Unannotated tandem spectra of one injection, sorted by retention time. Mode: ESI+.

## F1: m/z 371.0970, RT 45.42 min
[116.9666,222]
[118.9823,24]
[129.0530,22]
[149.0430,27]
[159.0126,27]
[192.8950,28]
[195.0334,999]
[266.9956,84]
[268.9459,77]
[268.9736,24]
[281.0473,27]
[285.0060,502]
[299.0584,31]
[310.9923,59]
[329.0021,45]
[353.0395,22]
[355.0653,294]

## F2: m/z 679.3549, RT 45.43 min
[133.0845,32]
[184.0706,999]
[185.0743,332]
[186.0749,394]
[187.0786,89]
[336.3918,24]
[537.1231,30]
[621.3258,28]

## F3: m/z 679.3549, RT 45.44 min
[184.0209,999]
[185.0435,414]
[186.0802,430]
[309.1571,31]
[487.8083,33]
[492.3861,34]
[504.4436,35]
[505.3748,49]
[515.6209,51]
[537.2960,41]
[547.4724,35]
[549.2604,34]
[595.3370,34]
[617.5591,26]
[620.5068,57]
[621.4725,180]
[622.1934,25]
[623.6402,47]
[643.7986,37]
[660.7767,139]
[661.5609,394]
[662.5703,430]

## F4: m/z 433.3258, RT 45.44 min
[98.9830,999]
[149.0213,40]
[208.9502,197]
[210.9471,259]
[212.9438,31]
[320.9153,32]
[322.9115,30]

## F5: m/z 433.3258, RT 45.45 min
[127.0619,21]
[141.1194,27]
[149.0367,37]
[209.0102,53]
[210.9232,114]
[275.1198,70]
[289.2370,56]
[318.9961,95]
[320.8722,999]
[321.8791,41]
[322.8989,681]
[397.0345,22]
[415.3835,63]
[416.4114,27]

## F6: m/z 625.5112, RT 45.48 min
[91.0531,378]
[93.0687,333]
[95.0844,754]
[97.1000,230]
[105.0686,362]
[107.0842,238]
[109.0998,477]
[117.0684,212]
[119.0840,449]
[121.0996,414]
[123.1152,204]
[131.0838,378]
[133.0994,363]
[135.1150,292]
[145.0992,211]
[147.1149,193]
[149.1302,148]
[159.1146,146]
[203.1766,205]
[265.2488,174]
[339.2847,895]
[625.5096,999]

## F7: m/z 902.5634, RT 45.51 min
[92.9669,35]
[94.0381,23]
[100.9199,26]
[125.0946,25]
[184.0708,144]
[199.1062,28]
[221.0444,36]
[276.1182,27]
[279.0600,26]
[286.9864,999]
[322.2944,30]
[380.8952,26]
[465.8659,35]
[565.1398,31]
[724.1822,33]
[775.6289,30]
[817.4910,59]

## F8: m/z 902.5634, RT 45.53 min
[286.9236,999]
[305.0068,22]
[575.5646,28]
[589.4176,48]
[597.2578,26]
[599.2338,40]
[602.5209,21]
[639.5266,97]
[640.3556,36]
[642.4208,27]
[647.2725,66]
[717.7913,66]
[782.7885,23]
[817.4799,48]
[832.3306,20]
[839.9648,31]
[843.3386,38]
[844.6063,25]
[846.3838,31]
[885.5773,200]

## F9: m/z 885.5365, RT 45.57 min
[95.0845,24]
[124.9991,26]
[184.0707,999]
[185.0741,107]
[195.0005,24]
[213.1625,20]
[269.2232,26]
[283.0156,96]
[284.0204,25]
[285.0196,35]
[287.2318,26]
[295.2369,26]
[313.2702,50]
[339.2850,63]
[369.2735,106]
[569.4800,22]
[625.5102,278]
[731.5317,29]

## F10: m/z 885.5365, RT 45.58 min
[184.0373,64]
[369.2666,70]
[508.4561,23]
[547.4034,26]
[572.4572,22]
[576.4781,23]
[581.4093,33]
[589.5941,23]
[603.6495,53]
[625.5082,999]
[630.3516,24]
[679.4576,21]
[697.4861,32]
[731.4907,76]
[749.5861,28]
[793.5795,58]
[826.6328,52]
[829.5764,25]
[867.3262,164]
[867.9471,49]

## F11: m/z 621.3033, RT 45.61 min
[147.1148,190]
[159.0780,121]
[213.1606,91]
[215.1398,278]
[223.0485,360]
[225.0642,337]
[229.0956,211]
[239.0798,150]
[243.1709,94]
[244.9940,130]
[271.2017,489]
[279.1105,378]
[281.1260,88]
[285.1576,93]
[295.1412,153]
[335.1722,223]
[337.1877,152]
[377.0860,173]
[415.1741,543]
[433.1479,999]
[453.1167,302]
[509.1777,454]

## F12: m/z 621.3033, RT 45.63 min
[225.0405,107]
[229.0760,104]
[239.0588,116]
[277.1536,49]
[279.1835,129]
[281.2719,66]
[285.1929,170]
[295.2585,102]
[335.1794,204]
[337.2458,148]
[351.2441,78]
[377.2250,129]
[415.2551,909]
[433.2280,894]
[434.1896,62]
[453.2519,48]
[509.1737,410]
[518.5584,50]
[558.2621,41]
[565.2736,999]
[581.1772,40]
[603.3879,142]

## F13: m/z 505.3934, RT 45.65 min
[211.1797,80]
[260.2298,92]
[293.0903,230]
[298.1752,90]
[332.2666,84]
[338.1188,125]
[351.0336,99]
[385.1931,119]
[405.1957,82]
[411.1898,161]
[412.1133,168]
[419.4698,235]
[421.0713,161]
[442.0829,193]
[445.4843,138]
[447.4012,296]
[449.4510,152]
[470.5174,311]
[487.5705,529]
[488.4061,999]
[489.1773,73]
[497.0189,135]

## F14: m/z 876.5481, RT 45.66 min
[222.1142,238]
[301.0515,613]
[520.2044,208]
[552.7872,498]
[577.6154,225]
[590.4561,334]
[594.2463,288]
[600.3783,289]
[603.7695,202]
[626.8790,350]
[634.4759,190]
[635.4153,224]
[655.5378,190]
[724.5444,395]
[745.4186,392]
[789.7268,208]
[816.7209,283]
[817.7283,999]
[818.7308,316]
[848.6460,432]
[858.6367,647]
[859.5695,686]

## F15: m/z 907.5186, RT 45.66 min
[203.0497,24]
[265.0047,41]
[283.0150,999]
[339.2846,76]
[441.2316,22]
[625.5099,108]
[647.4916,152]
[665.5026,22]

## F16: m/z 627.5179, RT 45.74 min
[91.0530,291]
[93.0687,226]
[95.0844,554]
[96.0878,222]
[97.1002,186]
[105.0685,193]
[107.0842,200]
[109.0998,325]
[117.0681,141]
[119.0839,334]
[121.0996,282]
[122.1031,157]
[131.0836,153]
[133.0992,231]
[134.1029,158]
[135.1150,157]
[203.1769,139]
[204.1806,139]
[339.2846,305]
[340.2881,693]
[341.2909,343]
[627.5177,999]

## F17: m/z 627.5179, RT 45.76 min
[158.0907,36]
[177.0869,37]
[184.8277,21]
[204.2506,82]
[213.1363,21]
[269.2581,21]
[270.3354,64]
[271.3328,46]
[313.1975,23]
[314.3770,47]
[338.3427,21]
[339.2873,508]
[340.3680,999]
[341.3562,732]
[343.2532,20]
[344.3134,80]
[345.3000,25]
[394.4646,29]
[543.3406,32]
[595.4705,26]
[609.4717,27]

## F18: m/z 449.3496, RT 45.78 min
[99.1207,244]
[100.1292,106]
[141.0400,733]
[142.0626,671]
[143.1456,141]
[149.0545,49]
[166.8340,50]
[287.2540,39]
[289.2680,352]
[290.3303,619]
[291.2493,649]
[295.2938,45]
[307.2557,109]
[308.2470,746]
[309.1628,999]
[349.2366,36]
[389.1772,38]
[391.1864,81]
[393.1277,194]
[431.3553,393]
[432.3153,114]
[433.1776,82]

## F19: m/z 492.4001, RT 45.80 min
[95.9888,221]
[124.9985,736]
[142.9458,259]
[147.8583,237]
[149.0206,833]
[184.0707,768]
[236.2334,505]
[270.2391,870]
[272.0186,242]
[383.2165,232]
[474.4590,999]

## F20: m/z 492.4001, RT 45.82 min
[435.1224,32]
[447.3312,999]
[473.3586,29]
[474.4620,203]
[483.2783,34]
[483.9448,24]

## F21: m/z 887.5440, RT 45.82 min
[100.8720,34]
[142.1457,36]
[182.7923,34]
[184.0707,999]
[185.0749,113]
[196.1426,38]
[328.9325,43]
[341.4187,34]
[412.9522,38]
[450.1026,39]
[511.3298,44]
[627.5226,52]
[701.9109,43]
[798.4404,39]

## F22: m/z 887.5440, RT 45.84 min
[184.0560,34]
[269.3129,21]
[283.0356,42]
[339.3845,31]
[410.3194,24]
[459.3564,28]
[493.4422,33]
[523.3239,89]
[546.5060,40]
[547.6183,29]
[621.5070,23]
[625.6071,227]
[626.5244,246]
[627.6544,999]
[730.6926,28]
[797.7449,50]
[826.0558,22]
[830.6765,37]
[843.6395,26]
[852.2311,49]
[869.6572,179]
[870.5957,31]

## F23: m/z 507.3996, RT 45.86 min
[225.0227,94]
[253.1291,55]
[263.1684,47]
[321.2465,65]
[337.3434,57]
[393.4414,55]
[395.1626,133]
[409.5017,58]
[431.4240,90]
[445.3875,128]
[447.2813,91]
[449.4172,116]
[451.3697,57]
[464.3959,61]
[465.2311,72]
[471.5447,77]
[472.2726,59]
[487.2660,57]
[489.4930,999]
[490.4761,161]
[498.3010,98]
[507.3969,688]

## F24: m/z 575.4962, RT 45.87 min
[93.0687,114]
[95.0843,610]
[97.1000,250]
[107.0841,121]
[109.0998,394]
[111.0790,43]
[111.1153,104]
[121.0995,337]
[123.1152,234]
[135.1149,288]
[137.1306,120]
[149.1302,152]
[151.1462,46]
[153.1252,43]
[163.1458,85]
[219.2073,71]
[237.2182,115]
[239.2334,53]
[247.2383,56]
[263.2327,60]
[265.2490,150]
[575.4952,999]

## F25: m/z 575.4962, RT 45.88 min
[123.1105,69]
[135.0329,270]
[137.1452,77]
[149.0628,187]
[151.1366,82]
[163.0641,117]
[175.1680,87]
[219.1431,223]
[237.1846,941]
[239.1825,185]
[245.1667,86]
[247.2670,220]
[263.2309,258]
[265.2234,999]
[293.2079,210]
[313.2740,313]
[319.2612,382]
[321.2672,498]
[339.2894,896]
[501.5030,371]
[519.5402,102]
[557.4943,140]

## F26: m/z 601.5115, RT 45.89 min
[93.0687,180]
[95.0843,804]
[97.1000,238]
[107.0842,152]
[109.0998,487]
[111.1154,99]
[119.0841,73]
[121.0995,342]
[123.1152,277]
[133.0991,120]
[135.1149,301]
[137.1304,104]
[147.1147,75]
[149.1303,167]
[151.1459,79]
[161.1303,83]
[163.1458,126]
[175.1456,73]
[247.2383,84]
[263.2330,181]
[265.2487,226]
[601.5103,999]

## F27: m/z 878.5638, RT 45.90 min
[107.8558,59]
[116.9358,62]
[124.9594,63]
[184.0707,999]
[239.1015,70]
[255.3154,52]
[286.9865,610]
[331.6978,54]
[489.7039,65]
[497.4228,62]
[546.7121,66]
[562.7643,60]
[609.3149,66]
[690.9456,70]
[839.8302,66]

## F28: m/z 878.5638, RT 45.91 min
[286.9760,772]
[389.3977,70]
[453.3000,65]
[468.2733,68]
[521.5034,105]
[570.3701,134]
[576.8717,279]
[577.6335,227]
[597.2722,110]
[672.4484,174]
[692.5125,91]
[764.7583,70]
[777.6156,214]
[791.1104,106]
[791.9670,68]
[806.7423,310]
[819.7192,999]
[820.7021,224]
[834.9166,139]
[842.1868,105]
[860.6809,493]
[861.3190,125]

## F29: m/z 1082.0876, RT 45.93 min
[401.9953,496]
[547.5067,344]
[627.7100,499]
[629.4153,363]
[817.9700,391]
[851.7214,449]
[919.6981,570]
[1011.7389,557]
[1035.6632,547]
[1036.4963,294]
[1039.6757,124]
[1048.9167,891]
[1063.6442,655]
[1065.2544,999]

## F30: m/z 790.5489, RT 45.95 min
[184.0523,363]
[315.3872,44]
[348.0109,54]
[386.6750,96]
[412.3450,44]
[464.4561,108]
[524.7428,76]
[532.4267,43]
[537.3756,49]
[567.2676,65]
[591.5319,80]
[605.6292,999]
[649.4685,308]
[651.8357,59]
[667.7847,97]
[693.4852,49]
[699.0055,43]
[730.6438,48]
[731.6437,302]
[772.5746,488]
[773.5632,126]
[781.7585,48]

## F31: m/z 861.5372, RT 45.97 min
[376.0789,122]
[413.2823,126]
[505.1434,131]
[518.4370,118]
[523.3516,115]
[536.3982,156]
[549.2745,139]
[559.5217,108]
[599.6057,151]
[601.4995,149]
[615.5343,104]
[626.4429,109]
[689.9553,100]
[733.8273,128]
[743.6240,120]
[745.4799,123]
[799.9525,117]
[802.6545,175]
[833.5560,110]
[843.7512,403]
[844.4106,120]
[861.5341,999]

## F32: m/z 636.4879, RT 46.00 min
[184.0519,679]
[248.2747,90]
[255.0517,21]
[295.2008,28]
[352.1967,65]
[353.1949,66]
[478.3912,35]
[482.4998,93]
[525.2755,137]
[533.2544,42]
[566.4119,24]
[581.3489,999]
[582.3958,131]
[618.1803,140]
[619.2372,160]
[619.8712,61]
[628.3260,48]

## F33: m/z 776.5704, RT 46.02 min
[184.0800,296]
[504.3715,383]
[522.4028,999]
[523.3833,21]
[591.6749,32]
[758.6006,117]

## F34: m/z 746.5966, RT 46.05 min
[184.0864,999]
[268.2814,43]
[313.2994,77]
[340.9516,39]
[364.2657,54]
[463.4662,45]
[476.2939,62]
[488.4743,74]
[496.3672,37]
[515.3629,42]
[529.2588,39]
[655.9677,61]
[664.4739,37]
[666.6951,46]
[670.3901,36]
[671.8157,63]
[700.9797,37]
[702.3729,46]
[704.5006,65]
[727.5747,66]
[728.5918,87]
[729.3768,198]

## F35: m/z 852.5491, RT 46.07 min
[184.0672,140]
[186.8746,42]
[241.1061,37]
[389.8676,167]
[545.2417,221]
[568.3281,65]
[588.3964,167]
[645.7748,99]
[654.1606,212]
[657.7390,154]
[667.5953,277]
[680.6761,48]
[735.2340,49]
[770.5999,184]
[793.7006,383]
[825.1724,188]
[834.6823,999]

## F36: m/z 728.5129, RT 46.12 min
[183.9937,999]
[223.8626,25]
[410.1794,23]
[546.5096,26]
[607.3768,34]
[628.4805,32]
[668.5942,38]
[669.6554,57]
[687.3561,27]
[710.5155,75]

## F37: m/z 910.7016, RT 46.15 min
[91.0532,37]
[95.0847,40]
[96.0987,28]
[119.0845,35]
[120.9642,31]
[184.0707,648]
[203.0491,86]
[206.7854,27]
[265.0031,72]
[266.0078,30]
[283.0149,999]
[284.0186,399]
[285.0193,480]
[286.0229,88]
[339.2832,29]
[340.2892,59]
[529.1805,26]
[534.2340,28]
[588.9014,26]
[630.5908,24]
[810.8699,31]
[897.6597,25]

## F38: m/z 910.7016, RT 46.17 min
[282.9704,161]
[284.1071,82]
[285.0474,71]
[577.6906,20]
[628.5160,78]
[647.6409,43]
[648.6964,448]
[649.6949,452]
[650.5541,999]
[651.6194,42]
[667.6652,34]
[668.6778,63]
[768.8761,23]
[807.5394,28]
[874.6552,30]
[892.6064,74]
[893.7284,61]

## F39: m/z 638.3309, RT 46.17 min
[146.9798,21]
[184.0707,999]
[185.0741,303]
[186.0751,161]
[283.2578,20]
[514.4513,152]
[525.1688,23]
[526.1740,54]
[581.2316,47]
[582.2376,363]

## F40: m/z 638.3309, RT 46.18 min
[185.1896,47]
[281.1958,55]
[368.1173,22]
[514.5480,999]
[515.3053,30]
[581.4049,133]
[582.3995,335]
[621.5323,31]

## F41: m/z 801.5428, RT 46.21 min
[173.0783,48]
[184.0948,999]
[185.0899,208]
[199.2387,50]
[219.1367,627]
[449.5449,57]
[488.3209,84]
[521.4970,149]
[523.5780,279]
[579.4636,111]
[616.3987,128]
[617.8085,52]
[661.5674,233]
[728.3540,349]
[741.6807,278]
[742.4679,388]
[744.1967,49]
[783.7872,384]
[784.7271,888]

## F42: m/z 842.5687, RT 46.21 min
[184.0540,155]
[245.1954,32]
[250.2311,71]
[262.2233,709]
[266.0645,50]
[467.5045,109]
[484.5773,123]
[500.6686,951]
[502.6859,123]
[504.5022,25]
[518.5531,999]
[622.5275,81]
[657.4813,91]
[663.1906,95]
[680.5841,850]
[711.6425,68]
[782.5094,57]
[783.7966,36]
[799.4365,28]
[810.3016,159]
[825.4379,148]
[834.5938,109]

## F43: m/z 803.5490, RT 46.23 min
[166.0531,40]
[184.0015,621]
[185.1883,87]
[204.1484,101]
[219.1309,945]
[220.1093,543]
[221.1136,130]
[562.2521,66]
[586.4016,39]
[587.3262,72]
[618.5797,82]
[619.8644,52]
[728.5891,53]
[729.7195,56]
[730.5216,145]
[745.4883,39]
[747.6985,40]
[767.7013,58]
[784.3160,76]
[785.7633,497]
[786.5880,999]
[794.5405,73]

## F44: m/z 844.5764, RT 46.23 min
[97.9266,24]
[184.0706,999]
[188.9171,24]
[194.9998,204]
[219.1703,55]
[262.2493,106]
[263.2520,85]
[264.2675,55]
[343.0292,23]

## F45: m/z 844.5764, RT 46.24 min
[184.1194,103]
[194.9051,44]
[263.1976,46]
[502.4254,80]
[518.6520,50]
[519.5043,106]
[598.6292,42]
[626.5551,56]
[645.5800,44]
[659.6722,999]
[664.5536,57]
[671.7904,84]
[672.5421,468]
[682.5917,37]
[690.3256,61]
[732.6066,84]
[770.6489,48]
[788.5560,539]
[808.6312,93]
[826.8907,128]
[827.5902,88]
[844.5742,541]

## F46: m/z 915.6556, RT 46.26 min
[343.1920,41]
[370.6812,20]
[469.3823,999]
[483.6976,24]
[529.3901,34]
[575.2946,22]
[631.3939,25]
[655.4262,34]
[665.8063,24]
[666.5457,23]
[713.9370,28]
[730.6140,24]
[754.2378,40]
[828.5583,37]
[833.6616,26]
[841.4823,63]
[859.9281,26]
[871.6973,33]
[896.8986,31]
[897.5797,178]

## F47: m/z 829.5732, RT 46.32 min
[184.0707,999]
[185.0747,104]
[219.1712,519]

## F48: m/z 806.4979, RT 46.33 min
[152.0049,594]
[184.0710,50]
[219.1715,508]
[241.1534,427]
[270.1795,20]
[370.1695,999]
[588.3335,366]
[806.4977,843]

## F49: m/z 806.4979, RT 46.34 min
[241.1222,78]
[370.1656,532]
[588.3755,999]

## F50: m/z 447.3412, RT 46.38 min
[99.1198,129]
[141.0339,751]
[149.0595,21]
[289.0919,999]
[307.1606,416]

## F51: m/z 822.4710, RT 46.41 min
[184.1603,87]
[312.3372,116]
[319.0240,84]
[368.3006,551]
[483.3156,380]
[518.3760,999]
[568.3478,361]
[604.2595,143]
[650.7404,264]
[698.4603,61]
[709.3398,94]
[712.6790,103]
[733.3901,273]
[763.6868,185]
[798.1041,70]

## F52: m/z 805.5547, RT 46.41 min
[152.0047,265]
[184.0704,146]
[185.0763,23]
[219.1709,175]
[241.1526,177]
[370.1688,999]
[588.3323,729]
[745.3667,20]

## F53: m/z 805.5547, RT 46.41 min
[184.0043,24]
[241.1177,79]
[370.1767,547]
[588.3976,999]

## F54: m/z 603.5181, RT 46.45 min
[132.9937,460]
[135.1516,698]
[145.1409,332]
[163.1829,518]
[167.0779,274]
[175.1686,253]
[246.1726,754]
[247.2975,257]
[263.1822,797]
[264.3169,952]
[265.2938,897]
[266.2193,785]
[267.3164,664]
[319.3902,536]
[320.3892,892]
[321.3691,999]
[362.0334,514]
[528.6864,387]
[529.6005,819]
[530.5806,313]
[547.3765,498]
[548.3857,375]

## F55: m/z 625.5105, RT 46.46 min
[91.0532,248]
[93.0688,194]
[95.0845,423]
[97.1000,165]
[105.0686,208]
[107.0842,147]
[109.0998,249]
[117.0684,92]
[119.0842,281]
[121.0996,317]
[123.1153,115]
[131.0836,107]
[133.0995,210]
[135.1151,280]
[147.1151,117]
[149.1306,126]
[203.1767,220]
[247.2386,113]
[265.2491,150]
[339.2849,999]
[393.2938,105]
[625.5090,360]

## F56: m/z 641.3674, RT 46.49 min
[195.1179,106]
[207.2401,50]
[255.1948,66]
[283.3222,39]
[284.3289,65]
[298.1891,40]
[372.3374,136]
[401.7717,75]
[444.2862,64]
[451.3938,179]
[467.3939,87]
[488.0820,39]
[517.4987,999]
[518.6182,98]
[529.2419,48]
[553.2858,66]
[581.4035,75]
[583.4269,57]
[598.6487,94]
[609.5154,184]
[624.2983,265]
[632.5490,105]

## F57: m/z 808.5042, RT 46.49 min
[152.0047,73]
[153.0087,7]
[219.1713,33]
[220.1747,25]
[221.1777,6]
[241.1531,33]
[242.1564,26]
[243.1595,6]
[370.1693,110]
[371.1724,131]
[372.1746,52]
[588.3329,20]
[589.3354,81]
[590.3391,99]
[808.5034,999]

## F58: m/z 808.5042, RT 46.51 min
[241.1325,68]
[242.1145,60]
[370.1956,376]
[371.1587,477]
[372.1546,195]
[588.3621,180]
[589.3749,833]
[590.3767,999]
[749.5787,44]
[790.6331,24]

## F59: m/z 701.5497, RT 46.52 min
[184.0043,999]
[518.4775,41]
[519.5322,33]
[524.5471,33]
[641.3785,81]
[642.4509,688]
[643.4667,313]
[683.6464,123]

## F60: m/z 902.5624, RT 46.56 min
[502.5828,121]
[545.3506,106]
[553.5232,111]
[590.4258,141]
[601.5273,128]
[641.6048,247]
[642.7217,194]
[717.6226,106]
[740.8009,100]
[753.5406,148]
[767.2920,119]
[796.2808,132]
[838.8044,148]
[840.6095,141]
[841.7080,191]
[842.5679,999]
[843.7233,471]
[855.8799,94]
[870.0599,98]
[884.2416,442]
[884.9014,340]
[885.7511,150]

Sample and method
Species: Homo sapiens
Instrument: LTQ Orbitrap Velos
Time: 24 h
Material: cultured lung cells, lipid extract
Treatment: mock infection
Extract: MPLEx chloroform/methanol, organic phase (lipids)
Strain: Calu-3
Method: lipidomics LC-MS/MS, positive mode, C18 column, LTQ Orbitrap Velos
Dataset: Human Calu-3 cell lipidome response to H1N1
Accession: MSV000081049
